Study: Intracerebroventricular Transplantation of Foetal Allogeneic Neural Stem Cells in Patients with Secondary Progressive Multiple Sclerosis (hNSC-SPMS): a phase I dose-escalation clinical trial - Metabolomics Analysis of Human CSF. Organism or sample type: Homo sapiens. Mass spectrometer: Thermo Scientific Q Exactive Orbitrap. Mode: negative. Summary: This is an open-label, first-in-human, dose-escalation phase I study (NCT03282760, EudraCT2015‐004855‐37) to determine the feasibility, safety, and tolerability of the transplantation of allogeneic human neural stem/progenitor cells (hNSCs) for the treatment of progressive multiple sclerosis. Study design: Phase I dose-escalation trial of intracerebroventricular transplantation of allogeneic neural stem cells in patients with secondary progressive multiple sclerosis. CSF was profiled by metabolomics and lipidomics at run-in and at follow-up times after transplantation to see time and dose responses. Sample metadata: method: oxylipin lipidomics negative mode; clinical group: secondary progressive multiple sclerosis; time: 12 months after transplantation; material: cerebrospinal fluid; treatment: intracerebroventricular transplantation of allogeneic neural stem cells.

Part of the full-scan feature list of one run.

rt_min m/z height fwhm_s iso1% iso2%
5.73 785.0545 1.7e5 2 61 82
5.73 749.0778 5.6e4 2 63 57
5.73 432.0325 4.1e4 4 - -
5.73 739.1030 3.1e4 1 - -
5.73 741.1007 2.1e4 1 - -
5.74 659.0272 2.6e5 2 60 45
5.74 795.1479 2.1e5 2 - -
5.74 797.1459 2.1e5 2 60 28
5.74 732.0675 3.0e5 5 - -
5.74 734.0652 1.1e5 5 - -
5.74 669.1207 9.8e4 2 - -
5.74 670.1216 8.7e4 1 - -
5.74 655.0693 6.2e4 2 55 -
5.74 641.0145 4.0e4 6 - -
5.75 157.0973 2.6e4 3 - -
5.75 270.1462 2.5e4 3 - -
5.75 702.0743 2.2e4 3 - -
5.76 597.0804 1.1e5 2 47 33
5.76 537.0960 3.0e5 2 - -
5.76 701.1660 2.5e5 3 65 33
5.76 710.1658 2.4e5 2 50 23
5.76 347.0112 2.1e5 2 17 -
5.76 695.1656 2.1e5 2 - -
5.76 699.1483 2.0e5 2 56 -
5.76 423.0093 2.0e5 2 28 18
5.76 304.9643 1.6e5 2 - -
5.76 539.0929 1.5e5 3 44 -
5.76 681.1518 1.4e5 2 55 46
5.76 589.0698 1.2e5 1 45 -
5.76 739.1923 1.1e5 2 - -
5.76 771.1160 1.0e5 2 74 59
5.76 725.1759 1.0e5 1 - -
5.76 703.1418 8.5e4 3 72 55
5.76 389.0584 6.3e4 3 - -
5.76 393.0168 6.1e4 2 - -
5.76 414.9970 5.3e4 3 - -
5.76 453.0370 5.2e4 2 - -
5.76 715.1820 4.7e4 3 - -
5.76 680.1542 4.7e4 2 - -
5.76 274.9717 4.6e4 2 - -
5.76 713.1638 4.4e4 2 - -
5.76 669.4592 3.0e4 1 - -
5.76 317.0186 2.4e4 1 - -
5.76 110.0598 2.3e4 3 - -
5.77 465.0564 1.2e5 3 33 35
5.77 571.1117 8.0e4 3 - -
5.77 232.9243 4.1e4 1 - -
5.77 374.0448 1.7e5 3 - -
5.77 375.0416 1.1e5 2 - -
5.77 735.0640 7.3e4 6 - -
5.77 463.0956 7.3e4 2 - -
5.77 573.1091 5.3e4 3 - -
5.77 415.0923 3.9e4 2 - -
5.77 477.3437 3.5e4 3 - -
5.78 721.1481 2.0e5 3 51 32
5.78 720.1494 1.7e5 3 - -
5.78 522.3246 1.3e5 2 48 -
5.78 167.0192 9.4e4 4 - -
5.78 211.0457 7.2e4 3 - -
5.78 519.8343 6.1e4 3 - -
5.78 239.4451 5.8e4 5 - -
5.78 313.6569 5.4e4 2 - -
5.78 747.1689 5.0e4 2 - -
5.78 773.2043 4.8e4 3 - -
5.78 150.9878 4.5e4 4 - -
5.78 524.3309 3.8e4 2 - -
5.78 343.0526 3.5e4 2 - -
5.78 520.8318 3.5e4 2 - -
5.78 134.0235 3.2e4 3 - -
5.78 754.1910 2.6e4 2 - -
5.78 224.0314 2.6e5 4 - -
5.78 719.1494 2.2e5 3 - -
5.78 240.0636 2.2e5 3 - -
5.78 164.8205 1.3e5 1 - -
5.78 746.1682 6.1e4 2 - -
5.78 169.0336 3.9e4 4 - -
5.79 243.0531 5.5e4 7 - -
5.79 115.0136 3.0e4 28 - -
5.80 581.0490 2.6e5 5 57 38
5.80 165.2609 2.3e5 3 - -
5.80 734.0959 1.9e5 2 58 48
5.80 164.8176 1.5e5 2 - -
5.80 490.9974 1.4e5 4 - -
5.80 756.1151 9.7e4 2 68 78
5.80 210.0658 7.9e4 4 - -
5.80 599.0607 5.4e4 4 - -
5.80 755.1326 4.1e4 2 - -
5.80 312.4983 4.0e4 2 - -
5.80 238.6720 3.7e4 3 - -
5.80 379.2688 3.4e4 4 - -
5.80 129.0294 2.2e4 4 - -
5.80 255.2328 2.4e5 2 16 -
5.80 676.0961 1.5e5 4 37 -
5.80 492.9956 4.8e4 4 - -
5.80 741.1177 4.1e4 2 - -
5.80 129.0317 2.1e4 4 - -
5.81 447.0642 1.0e5 5 - -
5.81 403.3064 5.8e4 2 - -
5.81 367.2853 4.5e4 4 - -
5.81 613.5418 3.3e4 1 - -
5.81 506.0501 3.2e5 2 50 23
5.81 491.9979 6.3e4 4 - -
5.81 587.5078 2.8e4 2 - -
5.82 667.1418 1.4e5 3 69 -
5.82 685.1519 1.3e5 2 62 69
5.82 283.0859 6.5e4 6 - -
5.82 721.1245 6.2e4 2 63 96
5.82 222.6830 3.3e4 4 - -
5.82 497.0926 2.6e4 3 - -
5.82 732.1234 3.2e4 1 - -
5.83 625.1487 2.1e5 2 52 38
5.83 715.1261 2.0e5 3 73 18
5.83 797.1269 1.7e5 2 53 60
5.83 793.1690 1.6e5 2 65 86
5.83 761.1503 1.4e5 2 66 57
5.83 581.1046 7.0e4 2 - -
5.83 656.0675 6.4e4 2 64 -
5.83 206.9963 4.4e4 5 - -
5.83 463.0592 3.4e4 3 - -
5.83 579.0699 1.5e5 3 60 26
5.83 655.0672 8.9e4 2 - -
5.84 565.0157 4.0e4 4 - -
5.85 733.0652 2.1e5 3 44 -
5.85 223.3756 6.1e4 6 - -
5.85 159.0402 4.4e4 18 - -
5.85 205.0612 2.2e4 3 - -
5.85 657.1587 1.8e5 22 50 -
5.85 222.6791 4.8e4 5 - -
5.85 713.0545 3.8e4 3 56 -
5.86 171.0302 2.9e4 7 - -
5.88 779.1161 2.1e5 3 56 83
5.88 783.1131 7.1e4 2 - -
5.88 196.0721 2.7e4 3 - -
5.88 283.2642 1.7e5 2 - -
5.89 129.0319 4.3e4 5 - -
5.89 126.0185 2.7e4 55 - -
5.89 653.0862 2.7e5 5 56 41
5.89 719.1494 2.3e5 4 51 65
5.89 752.1946 9.1e4 3 71 62
5.89 773.2061 6.4e4 3 61 -
5.89 768.1873 4.5e4 2 67 -
5.89 766.2085 3.7e4 2 - -
5.89 747.1691 3.5e4 2 - -
5.89 659.1581 3.2e4 18 - -
5.90 567.0884 2.6e5 2 43 31
5.90 563.1295 6.4e4 2 - -
5.90 767.2083 3.8e4 2 - -
5.90 713.1467 2.5e4 1 - -
5.90 265.1557 2.2e4 3 - -
5.90 579.1615 2.8e4 2 - -
5.91 397.3322 2.6e4 3 - -
5.91 748.1677 2.6e4 2 - -
5.91 238.1195 2.4e4 7 - -
5.92 727.1090 2.8e4 5 - -
5.92 166.0693 2.3e4 2 - -
5.92 465.3042 6.7e4 4 - -
5.92 449.3124 4.4e4 5 - -
5.92 220.0723 2.5e4 9 - -
5.93 210.0878 2.3e4 5 - -
5.93 196.0720 2.5e4 13 - -
5.94 272.1506 2.3e4 10 - -
5.95 219.0772 2.1e4 8 - -
5.95 425.3636 3.7e4 2 - -
5.96 563.4683 5.9e4 2 - -
5.96 767.5326 3.3e4 2 - -
5.96 227.1033 3.1e4 21 - -
5.96 115.9194 3.0e4 12 - -
5.96 114.0741 2.2e4 3 - -
5.97 491.3593 6.0e4 7 43 -
5.97 120.0272 2.4e4 5 - -
5.97 215.0569 2.1e4 5 - -
5.97 257.1044 2.1e4 16 - -
5.98 781.5476 4.3e4 3 - -
5.99 795.5635 4.9e4 3 - -
5.99 251.1401 3.0e4 7 - -
5.99 473.4001 3.0e4 2 - -
5.99 253.1194 2.6e4 14 - -
5.99 141.0296 2.2e4 3 - -
5.99 226.0729 2.4e4 4 - -
5.99 176.0709 2.2e4 7 - -
6.00 189.0411 2.2e4 3 - -
6.00 213.1240 2.2e4 7 - -
6.01 156.0194 2.6e4 15 - -
6.01 182.0718 2.5e4 8 - -
6.02 226.1195 2.3e4 3 - -
6.02 214.0617 2.1e4 9 - -
6.02 208.0973 2.7e4 11 - -
6.02 150.0742 2.5e4 10 - -
6.02 127.0389 2.3e4 5 - -
6.04 129.0320 5.6e4 10 - -
6.04 229.0728 2.2e4 8 - -
6.04 228.0776 2.2e4 10 - -
6.05 618.4774 7.0e4 5 57 -
6.05 248.1041 2.5e4 18 - -
6.06 497.0928 4.0e4 35 - -
6.06 265.1558 2.7e4 46 - -
6.06 202.1078 2.6e4 11 - -
6.06 222.0780 2.5e4 4 - -
6.07 191.0568 2.3e4 7 - -
6.08 155.0897 2.5e4 3 - -
